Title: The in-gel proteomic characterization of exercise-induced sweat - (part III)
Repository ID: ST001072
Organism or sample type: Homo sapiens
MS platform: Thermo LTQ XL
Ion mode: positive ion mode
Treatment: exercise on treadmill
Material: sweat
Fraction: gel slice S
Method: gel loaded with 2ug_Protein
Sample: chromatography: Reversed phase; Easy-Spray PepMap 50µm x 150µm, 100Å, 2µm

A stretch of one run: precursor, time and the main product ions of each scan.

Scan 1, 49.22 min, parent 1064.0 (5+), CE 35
1) 1028.7 <11>
2) 1033.6 <12>
3) 1034.3 <18>
4) 1037.9 <14>
5) 1157.8 <23>
6) 1179.5 <69>
7) 1196.4 <11>
8) 1197.4 <11>
9) 1201.4 <100>
10) 1255.3 <14>

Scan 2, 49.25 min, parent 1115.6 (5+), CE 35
1) 959.4 <54>
2) 1056.5 <44>
3) 1099.4 <75>
4) 1100.2 <68>
5) 1103.5 <100>
6) 1175.4 <67>
7) 1200.3 <52>
8) 1213.1 <72>
9) 1229.1 <81>
10) 1257.4 <49>

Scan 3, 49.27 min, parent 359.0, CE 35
1) 265.1 <8>
2) 268.1 <8>
3) 269.1 <12>
4) 270.0 <16>
5) 271.0 <7>
6) 326.9 <4>
7) 340.2 <13>
8) 341.0 <100>
9) 358.7 <6>

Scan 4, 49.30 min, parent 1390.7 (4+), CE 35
1) 1201.7 <57>
2) 1315.9 <66>
3) 1334.3 <47>
4) 1343.9 <47>
5) 1437.7 <91>
6) 1480.5 <67>
7) 1505.9 <100>
8) 1594.3 <100>
9) 1627.7 <75>
10) 1632.8 <50>

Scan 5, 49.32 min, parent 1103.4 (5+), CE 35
1) 1001.1 <34>
2) 1032.6 <29>
3) 1033.2 <43>
4) 1033.9 <32>
5) 1074.5 <26>
6) 1080.8 <26>
7) 1083.4 <26>
8) 1144.2 <30>
9) 1146.2 <36>
10) 1150.0 <100>

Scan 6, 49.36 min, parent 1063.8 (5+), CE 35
1) 1015.2 <19>
2) 1021.4 <22>
3) 1034.0 <72>
4) 1157.9 <42>
5) 1162.9 <17>
6) 1179.4 <100>
7) 1183.9 <29>
8) 1196.5 <34>
9) 1201.0 <81>
10) 1206.5 <18>

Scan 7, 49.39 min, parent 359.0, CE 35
1) 265.0 <7>
2) 267.9 <7>
3) 269.0 <14>
4) 270.1 <20>
5) 315.1 <4>
6) 327.1 <10>
7) 340.3 <10>
8) 341.0 <100>
9) 343.0 <6>
10) 358.9 <7>

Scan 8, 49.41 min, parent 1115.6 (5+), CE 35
1) 1056.6 <25>
2) 1100.3 <29>
3) 1103.3 <100>
4) 1175.6 <23>
5) 1196.4 <17>
6) 1200.5 <23>
7) 1201.4 <29>
8) 1224.7 <25>
9) 1229.3 <29>
10) 1257.6 <23>

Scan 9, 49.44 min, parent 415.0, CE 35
1) 327.0 <100>
2) 344.7 <9>
3) 396.4 <11>
4) 397.1 <13>
5) 399.0 <5>

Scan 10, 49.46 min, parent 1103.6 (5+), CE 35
1) 758.5 <19>
2) 1024.4 <29>
3) 1033.9 <21>
4) 1059.7 <26>
5) 1061.9 <24>
6) 1150.3 <100>
7) 1213.6 <16>
8) 1243.6 <14>
9) 1315.4 <16>
10) 1555.5 <14>

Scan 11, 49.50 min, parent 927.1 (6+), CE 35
1) 758.5 <33>
2) 780.3 <31>
3) 858.7 <39>
4) 904.0 <59>
5) 968.4 <43>
6) 972.8 <31>
7) 1129.7 <47>
8) 1138.5 <31>
9) 1144.3 <32>
10) 1201.3 <100>

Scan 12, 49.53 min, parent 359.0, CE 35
1) 268.0 <6>
2) 269.0 <12>
3) 270.0 <22>
4) 271.1 <8>
5) 315.1 <5>
6) 318.0 <4>
7) 327.0 <8>
8) 338.6 <4>
9) 341.0 <100>
